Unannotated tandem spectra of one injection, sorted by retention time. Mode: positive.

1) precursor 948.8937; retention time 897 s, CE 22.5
88.1121,100.00%

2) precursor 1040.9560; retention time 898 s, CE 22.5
102.1278,100.00%
721.1395,4.08%
791.3697,4.58%

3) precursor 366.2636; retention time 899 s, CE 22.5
88.1121,100.00%

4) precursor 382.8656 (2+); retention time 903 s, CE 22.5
91.2342,37.92%
102.1277,5.96%
164.9299,47.53%
244.8963,4.38%
262.9066,20.70%
266.8786,30.20%
284.8888,100.00%
364.8552,4.16%

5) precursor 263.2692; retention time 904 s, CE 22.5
132.1382,100.00%
142.9479,7.04%
164.9301,43.92%
244.8958,6.25%

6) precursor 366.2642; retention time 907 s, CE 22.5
88.1121,100.00%

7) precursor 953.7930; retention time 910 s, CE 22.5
88.0171,20.76%
164.1089,16.99%
302.6806,19.60%
387.0242,16.74%
389.7314,20.35%
402.0179,17.83%
953.7849,100.00%

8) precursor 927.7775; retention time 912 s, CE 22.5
85.0877,21.62%
130.8391,26.73%
705.8671,32.84%
712.9360,27.88%
927.7686,100.00%

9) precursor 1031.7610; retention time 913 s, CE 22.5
88.1121,44.85%
89.1156,5.45%
142.9481,100.00%
911.8008,39.36%

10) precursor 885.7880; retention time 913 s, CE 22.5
76.0850,2.35%
106.0377,2.22%
121.8431,2.46%
601.5153,3.20%
625.3094,3.34%
885.7874,100.00%

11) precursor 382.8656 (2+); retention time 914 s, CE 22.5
88.1122,4.89%
91.2331,12.49%
102.1278,10.85%
142.9487,5.25%
164.9301,39.16%
262.9077,12.29%
266.8784,21.44%
284.8887,100.00%

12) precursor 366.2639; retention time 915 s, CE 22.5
88.1121,100.00%

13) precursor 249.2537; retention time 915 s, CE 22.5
118.1226,29.69%
132.1382,100.00%

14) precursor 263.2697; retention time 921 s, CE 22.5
132.1382,100.00%
142.9480,10.70%
164.9300,63.96%
244.8961,9.56%

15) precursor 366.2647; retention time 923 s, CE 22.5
88.1121,100.00%

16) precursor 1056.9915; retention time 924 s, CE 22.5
88.1121,100.00%

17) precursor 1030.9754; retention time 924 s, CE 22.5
88.1120,100.00%

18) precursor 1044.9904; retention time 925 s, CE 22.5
102.1277,100.00%

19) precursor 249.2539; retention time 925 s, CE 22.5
118.1226,34.42%
132.1382,100.00%

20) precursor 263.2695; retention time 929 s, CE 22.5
132.1382,100.00%
142.9479,10.43%
164.9300,62.40%
244.8963,9.47%

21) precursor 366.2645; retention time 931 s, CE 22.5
88.1121,100.00%

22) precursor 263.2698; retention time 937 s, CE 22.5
132.1382,100.00%
142.9483,9.98%
164.9301,62.70%
244.8963,7.57%

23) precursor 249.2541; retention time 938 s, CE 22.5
118.1226,30.44%
132.1382,100.00%

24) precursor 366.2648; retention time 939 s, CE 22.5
88.1121,100.00%

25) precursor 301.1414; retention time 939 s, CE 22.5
54.0485,1.71%
55.0281,1.40%
102.1279,2.24%
217.7585,1.98%
301.1412,100.00%

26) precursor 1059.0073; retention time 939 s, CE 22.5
88.1120,100.00%

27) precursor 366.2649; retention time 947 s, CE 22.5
88.1121,100.00%

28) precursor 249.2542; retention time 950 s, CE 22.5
118.1226,31.35%
132.1382,100.00%

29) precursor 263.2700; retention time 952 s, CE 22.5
132.1382,100.00%
142.9483,9.44%
164.9300,57.18%
244.8963,5.91%

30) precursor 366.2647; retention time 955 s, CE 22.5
88.1121,100.00%

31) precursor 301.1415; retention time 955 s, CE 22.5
85.8905,1.49%
102.1281,3.27%
182.1007,1.60%
195.8425,1.87%
301.1408,100.00%

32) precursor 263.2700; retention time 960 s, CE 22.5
132.1382,100.00%
142.9480,9.41%
164.9301,53.52%
244.8963,8.14%

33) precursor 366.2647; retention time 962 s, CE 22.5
88.1121,100.00%

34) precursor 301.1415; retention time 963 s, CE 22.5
70.0455,1.32%
84.9735,1.65%
88.1121,2.43%
101.0309,1.61%
118.9591,1.47%
166.0219,1.61%
301.1409,100.00%

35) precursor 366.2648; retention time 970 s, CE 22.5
88.1121,100.00%

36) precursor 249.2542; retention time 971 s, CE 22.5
118.1225,34.69%
132.1382,100.00%

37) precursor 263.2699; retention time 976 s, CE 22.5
132.1382,100.00%
142.9481,8.72%
164.9300,54.49%
244.8964,7.66%

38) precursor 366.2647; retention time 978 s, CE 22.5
88.1121,100.00%

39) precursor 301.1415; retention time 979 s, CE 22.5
88.1122,3.56%
102.1271,1.98%
123.9192,1.63%
188.0360,1.68%
201.9085,1.71%
203.8468,1.62%
301.1410,100.00%

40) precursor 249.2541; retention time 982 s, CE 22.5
118.1226,33.52%
132.1382,100.00%

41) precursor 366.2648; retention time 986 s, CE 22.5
88.1121,100.00%

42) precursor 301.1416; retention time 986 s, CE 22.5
56.9225,1.07%
88.1121,1.61%
102.1283,1.46%
131.0216,1.54%
203.0426,1.55%
301.1411,100.00%

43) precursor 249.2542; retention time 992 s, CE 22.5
118.1226,31.69%
132.1382,100.00%

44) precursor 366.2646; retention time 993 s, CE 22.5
88.1121,100.00%

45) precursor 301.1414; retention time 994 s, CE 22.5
67.9915,1.15%
88.1118,1.68%
102.1278,1.19%
301.1410,100.00%

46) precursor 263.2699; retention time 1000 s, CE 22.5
132.1382,100.00%
142.9480,7.34%
164.9300,41.43%
244.8960,5.43%

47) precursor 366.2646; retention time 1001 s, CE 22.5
88.1121,100.00%

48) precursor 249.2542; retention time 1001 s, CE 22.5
118.1226,30.49%
132.1382,100.00%

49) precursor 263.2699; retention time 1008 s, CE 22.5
132.1382,100.00%
142.9478,7.56%
164.9301,45.21%
244.8964,8.54%

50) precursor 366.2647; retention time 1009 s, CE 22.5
88.1121,100.00%

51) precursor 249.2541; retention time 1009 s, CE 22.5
118.1226,30.88%
132.1382,100.00%

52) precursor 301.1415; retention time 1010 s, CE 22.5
57.0648,1.19%
76.0513,1.36%
88.1122,1.63%
101.9432,1.29%
102.1279,2.10%
140.0915,1.40%
301.1411,100.00%

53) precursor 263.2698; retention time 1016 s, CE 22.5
132.1382,100.00%
142.9479,6.56%
164.9300,42.04%
244.8958,6.64%

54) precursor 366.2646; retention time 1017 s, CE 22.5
88.1121,100.00%

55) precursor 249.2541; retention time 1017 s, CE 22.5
118.1225,31.62%
132.1382,100.00%

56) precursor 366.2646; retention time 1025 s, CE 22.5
88.1121,100.00%

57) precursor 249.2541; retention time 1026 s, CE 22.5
118.1226,31.47%
132.1382,100.00%

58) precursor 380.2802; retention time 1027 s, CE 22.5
102.1277,100.00%

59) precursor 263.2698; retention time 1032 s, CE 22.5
132.1382,100.00%
142.9482,7.13%
164.9300,42.60%
244.8965,6.32%

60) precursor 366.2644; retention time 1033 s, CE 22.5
88.1121,100.00%

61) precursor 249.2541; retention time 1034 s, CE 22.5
118.1226,27.47%
132.1382,100.00%

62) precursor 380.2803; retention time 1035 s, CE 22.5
102.1277,100.00%

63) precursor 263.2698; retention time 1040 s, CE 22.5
132.1382,100.00%
142.9480,7.43%
164.9300,44.75%
244.8966,6.86%

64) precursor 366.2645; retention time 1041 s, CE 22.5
88.1121,100.00%

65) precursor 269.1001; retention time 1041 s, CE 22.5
90.5837,1.50%
91.2353,4.05%
146.4963,1.25%
149.0238,11.63%
150.2695,1.13%
194.3224,1.22%
269.0992,100.00%

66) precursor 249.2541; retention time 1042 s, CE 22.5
118.1226,29.88%
132.1383,100.00%

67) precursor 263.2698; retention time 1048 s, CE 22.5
132.1382,100.00%
142.9479,7.99%
164.9301,40.21%
244.8959,6.83%

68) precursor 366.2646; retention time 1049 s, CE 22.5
88.1121,100.00%

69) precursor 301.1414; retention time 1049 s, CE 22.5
51.0726,1.08%
53.0699,1.17%
69.0706,1.16%
88.1122,2.28%
102.1282,1.57%
195.9412,1.35%
198.8818,1.36%
214.0729,1.52%
218.1805,1.32%
280.9437,1.62%
301.1411,100.00%

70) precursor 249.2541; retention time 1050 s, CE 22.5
118.1226,29.42%
132.1382,100.00%

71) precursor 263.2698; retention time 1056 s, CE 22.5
132.1382,100.00%
142.9480,7.48%
164.9299,38.33%
244.8960,5.60%

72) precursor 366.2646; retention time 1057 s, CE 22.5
88.1121,100.00%

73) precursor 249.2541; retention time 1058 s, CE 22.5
118.1226,32.40%
132.1382,100.00%

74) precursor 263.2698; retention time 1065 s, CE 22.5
132.1382,100.00%
142.9481,6.78%
164.9300,42.21%
244.8962,6.08%

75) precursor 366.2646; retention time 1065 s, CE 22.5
88.1121,100.00%

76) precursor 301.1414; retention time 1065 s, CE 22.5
88.1124,1.72%
141.0723,1.54%
182.0124,1.64%
301.1410,100.00%

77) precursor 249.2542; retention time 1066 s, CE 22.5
118.1226,31.18%
132.1382,100.00%

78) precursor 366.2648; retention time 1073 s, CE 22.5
88.1121,100.00%

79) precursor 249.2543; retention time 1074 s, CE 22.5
118.1226,32.93%
132.1383,100.00%

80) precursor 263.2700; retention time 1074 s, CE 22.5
132.1382,100.00%
142.9480,6.20%
164.9301,41.72%
244.8964,6.52%

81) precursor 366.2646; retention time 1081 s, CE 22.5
88.1121,100.00%

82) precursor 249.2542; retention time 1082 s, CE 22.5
118.1226,29.86%
132.1382,100.00%

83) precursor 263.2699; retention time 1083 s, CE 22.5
132.1382,100.00%
142.9481,10.01%
164.9301,59.13%
244.8960,8.59%

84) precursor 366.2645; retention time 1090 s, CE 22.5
88.1121,100.00%

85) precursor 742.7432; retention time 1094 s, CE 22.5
426.8278,16.47%
510.7647,35.30%
528.7775,100.00%
546.7067,6.51%
546.7861,94.92%

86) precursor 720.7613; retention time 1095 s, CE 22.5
78.9144,5.02%
104.0000,5.32%
220.7710,5.73%
317.0173,7.18%
386.8360,7.93%
404.8474,13.16%
408.8112,7.24%
426.8268,69.29%
488.7851,27.98%
506.7961,73.19%
524.8055,100.00%

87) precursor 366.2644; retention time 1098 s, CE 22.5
88.1121,100.00%

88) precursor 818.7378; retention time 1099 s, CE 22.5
426.8246,24.93%
506.7955,32.50%
524.8068,100.00%
597.7456,4.30%
727.8862,4.13%

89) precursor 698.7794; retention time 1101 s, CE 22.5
386.8376,14.49%
404.8466,100.00%
502.8228,9.91%

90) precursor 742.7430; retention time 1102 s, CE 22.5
88.0230,5.07%
103.0336,5.46%
105.9363,5.41%
146.8906,5.80%
510.4588,6.96%
510.7648,32.76%
528.7776,100.00%
546.7866,83.25%
576.6378,6.49%

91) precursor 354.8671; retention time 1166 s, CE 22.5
59.0494,5.50%
103.0754,100.00%
104.0785,5.48%
175.1328,8.26%
256.8896,6.00%
274.9008,7.37%

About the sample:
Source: Homo sapiens
Instrument: Thermo Q Exactive Orbitrap
Method: Reversed phase; Acquity CSH C18 (100 x 2.1mm, 1.7um)
Treatment: untreated control
Material: HepG2 cells
Time: 24 h
Strain: HepG2
Project: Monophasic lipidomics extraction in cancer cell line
